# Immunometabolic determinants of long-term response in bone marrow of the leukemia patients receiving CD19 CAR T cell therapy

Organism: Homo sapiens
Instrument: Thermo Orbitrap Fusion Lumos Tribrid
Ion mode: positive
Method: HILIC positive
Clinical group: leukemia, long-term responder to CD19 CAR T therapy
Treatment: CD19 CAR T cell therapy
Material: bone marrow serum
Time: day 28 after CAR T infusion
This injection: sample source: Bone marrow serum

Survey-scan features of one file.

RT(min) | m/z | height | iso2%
1.39 | 363.326 | 3.4e5 | -
1.39 | 145.101 | 3.1e5 | -
1.39 | 375.362 | 3.1e5 | -
1.39 | 449.326 | 2.9e5 | -
1.39 | 417.300 | 2.8e5 | -
1.39 | 632.440 | 2.7e5 | -
1.39 | 109.065 | 2.6e5 | -
1.39 | 427.321 | 2.5e5 | -
1.39 | 79.054 | 2.4e5 | -
1.40 | 430.301 | 1.9e6 | -
1.40 | 379.284 | 1.6e6 | -
1.40 | 377.166 | 1.3e6 | -
1.40 | 445.178 | 1.2e6 | -
1.40 | 556.457 | 7.6e5 | -
1.40 | 303.232 | 7.5e5 | -
1.40 | 450.317 | 6.7e5 | -
1.40 | 509.383 | 6.3e5 | -
1.40 | 321.243 | 6.0e5 | -
1.40 | 501.351 | 5.8e5 | -
1.40 | 356.168 | 5.8e5 | -
1.40 | 169.122 | 5.0e5 | -
1.40 | 405.336 | 4.2e5 | -
1.40 | 249.160 | 4.1e5 | -
1.40 | 361.274 | 3.9e5 | -
1.40 | 416.265 | 3.7e5 | -
1.40 | 411.311 | 3.3e5 | -
1.40 | 343.263 | 3.1e5 | -
1.40 | 575.256 | 2.9e5 | -
1.40 | 196.144 | 2.4e5 | -
1.41 | 178.288 | 1.8e6 | -
1.41 | 149.096 | 1.7e6 | -
1.41 | 114.091 | 1.7e6 | -
1.41 | 266.139 | 1.5e6 | -
1.41 | 523.434 | 1.4e6 | -
1.41 | 238.144 | 1.1e6 | -
1.41 | 472.329 | 8.8e5 | -
1.41 | 484.254 | 6.0e5 | -
1.41 | 481.352 | 5.7e5 | -
1.41 | 195.138 | 4.7e5 | -
1.41 | 248.128 | 4.4e5 | -
1.41 | 347.294 | 4.4e5 | -
1.41 | 292.118 | 3.5e5 | -
1.41 | 305.269 | 2.9e5 | -
1.41 | 471.347 | 2.9e5 | -
1.41 | 390.345 | 2.4e5 | -
1.42 | 474.327 | 1.6e6 | -
1.42 | 311.207 | 1.6e6 | -
1.42 | 184.061 | 1.2e6 | -
1.42 | 487.399 | 5.3e5 | -
1.42 | 421.296 | 5.2e5 | -
1.42 | 461.326 | 4.8e5 | -
1.42 | 121.065 | 4.6e5 | -
1.42 | 267.195 | 4.1e5 | -
1.42 | 261.160 | 4.0e5 | -
1.42 | 391.167 | 4.0e5 | -
1.42 | 147.080 | 3.8e5 | -
1.42 | 315.134 | 3.5e5 | -
1.42 | 407.352 | 3.4e5 | -
1.42 | 294.206 | 3.3e5 | -
1.42 | 135.080 | 2.4e5 | -
1.42 | 333.279 | 2.2e5 | -
1.43 | 107.049 | 1.6e6 | -
1.43 | 518.353 | 1.1e6 | -
1.43 | 416.228 | 7.7e5 | -
1.43 | 209.138 | 7.7e5 | -
1.43 | 581.239 | 7.3e5 | -
1.43 | 313.237 | 6.3e5 | -
1.43 | 465.321 | 6.0e5 | -
1.43 | 664.456 | 3.4e5 | -
1.43 | 89.060 | 2.4e5 | -
1.43 | 301.090 | 2.3e5 | -
1.43 | 244.089 | 2.1e5 | -
1.44 | 285.123 | 1.6e6 | -
1.44 | 397.310 | 1.6e6 | -
1.44 | 330.264 | 4.6e5 | -
1.44 | 217.105 | 2.1e5 | -
1.45 | 253.165 | 1.8e6 | -
1.45 | 158.060 | 9.3e5 | -
1.45 | 509.347 | 3.9e5 | -
1.45 | 144.102 | 3.8e5 | -
1.45 | 104.992 | 2.8e5 | -
1.46 | 79.042 | 4.9e5 | -
1.46 | 477.309 | 2.8e5 | -
1.46 | 179.118 | 2.7e5 | -
1.46 | 198.149 | 2.4e5 | -
1.46 | 102.091 | 2.1e5 | -
1.47 | 219.076 | 1.7e6 | -
1.47 | 460.312 | 8.7e5 | -
1.47 | 257.175 | 6.5e5 | -
1.47 | 279.142 | 5.4e5 | -
1.47 | 498.379 | 5.1e5 | -
1.47 | 127.088 | 5.1e5 | -
1.47 | 82.065 | 4.0e5 | -
1.47 | 172.110 | 3.8e5 | -
1.47 | 98.060 | 3.5e5 | -
1.47 | 96.081 | 3.3e5 | -
1.47 | 403.136 | 1.8e5 | -
1.48 | 138.055 | 2.0e6 | -
1.48 | 153.078 | 8.0e5 | -
1.48 | 314.217 | 7.3e5 | -
1.48 | 297.191 | 5.3e5 | -
1.48 | 152.071 | 4.5e5 | -
1.48 | 205.133 | 3.1e5 | -
1.48 | 283.079 | 2.3e5 | -
1.49 | 97.076 | 1.4e6 | -
1.49 | 111.092 | 8.3e5 | -
1.49 | 227.184 | 3.0e5 | -
1.50 | 199.144 | 1.8e6 | -
1.50 | 244.191 | 1.3e6 | -
1.50 | 504.338 | 4.5e5 | -
1.50 | 242.212 | 2.0e5 | -
1.50 | 394.353 | 1.9e5 | -
1.51 | 390.112 | 2.8e5 | -
1.51 | 341.217 | 2.3e5 | -
1.52 | 226.180 | 1.8e6 | -
1.52 | 128.107 | 6.7e5 | -
1.52 | 358.244 | 6.5e5 | -
1.52 | 198.185 | 4.1e5 | -
1.52 | 391.167 | 2.3e5 | -
1.52 | 536.403 | 2.2e5 | -
1.52 | 419.316 | 1.8e5 | -
1.53 | 114.091 | 1.4e6 | -
1.53 | 485.383 | 2.4e5 | -
1.54 | 476.306 | 1.2e6 | -
1.54 | 264.176 | 3.3e5 | -
1.54 | 79.021 | 3.3e5 | -
1.54 | 296.121 | 2.8e5 | -
1.54 | 505.351 | 2.3e5 | -
1.54 | 381.171 | 2.2e5 | -
1.54 | 93.070 | 2.1e5 | -
1.54 | 384.229 | 2.1e5 | -
1.54 | 102.128 | 1.1e6 | -
1.54 | 402.270 | 5.2e5 | -
1.54 | 780.552 | 2.4e5 | -
1.54 | 182.081 | 1.9e5 | -
1.55 | 583.254 | 8.0e5 | -
1.55 | 138.091 | 6.8e5 | -
1.55 | 582.246 | 5.0e5 | -
1.55 | 128.071 | 3.2e5 | -
1.55 | 396.347 | 1.9e5 | -
1.56 | 249.185 | 1.0e6 | -
1.56 | 151.096 | 5.5e5 | -
1.56 | 581.239 | 4.9e5 | -
1.56 | 215.139 | 3.8e5 | -
1.56 | 466.360 | 2.5e5 | -
1.56 | 492.369 | 2.1e5 | -
1.57 | 256.176 | 3.7e5 | -
1.57 | 757.557 | 2.1e5 | -
1.57 | 101.060 | 1.9e5 | -
1.57 | 153.139 | 1.9e5 | -
1.58 | 354.072 | 1.9e6 | -
1.58 | 239.149 | 1.5e6 | -
1.58 | 212.164 | 2.5e5 | -
1.60 | 213.098 | 6.2e5 | -
1.60 | 118.086 | 5.8e5 | -
1.60 | 762.590 | 2.8e5 | -
1.60 | 230.175 | 2.1e5 | -
1.60 | 208.999 | 2.0e5 | -
1.60 | 196.097 | 1.8e5 | -
1.60 | 214.180 | 1.8e5 | -
1.61 | 178.290 | 7.1e5 | -
1.61 | 219.174 | 2.8e5 | -
1.61 | 185.103 | 2.6e5 | -
1.62 | 283.175 | 1.4e6 | -
1.62 | 300.202 | 1.4e6 | -
1.62 | 127.039 | 2.9e5 | -
1.62 | 156.081 | 2.4e5 | -
1.62 | 84.285 | 1.9e5 | -
1.63 | 114.091 | 1.5e6 | -
1.63 | 360.238 | 1.8e5 | -
1.64 | 102.128 | 1.2e6 | -
1.64 | 426.358 | 8.5e5 | -
1.64 | 178.090 | 5.1e5 | -
1.64 | 400.077 | 4.7e5 | -
1.64 | 733.557 | 2.9e5 | -
1.64 | 305.158 | 1.9e5 | -
1.65 | 169.097 | 1.1e6 | -
1.66 | 327.201 | 1.7e6 | -
1.66 | 104.992 | 5.8e5 | -
1.66 | 186.995 | 4.2e5 | -
1.66 | 349.183 | 3.9e5 | -
1.66 | 261.131 | 2.9e5 | -
1.66 | 158.964 | 2.6e5 | -
1.66 | 310.207 | 2.3e5 | -
1.66 | 209.090 | 2.2e5 | -
1.66 | 192.175 | 2.0e5 | -
1.67 | 143.118 | 3.6e5 | -
1.67 | 425.346 | 2.7e5 | -
1.68 | 703.574 | 1.6e6 | -
1.68 | 139.123 | 1.1e6 | -
1.68 | 207.110 | 6.8e5 | -
1.68 | 148.097 | 3.6e5 | -
1.68 | 550.628 | 3.1e5 | -
1.68 | 174.055 | 2.4e5 | -
1.68 | 729.590 | 2.0e5 | -
1.68 | 403.136 | 1.9e5 | -
1.69 | 371.227 | 1.2e6 | -
1.69 | 130.159 | 1.0e6 | -
1.69 | 156.113 | 6.7e5 | -
1.69 | 393.210 | 3.2e5 | -
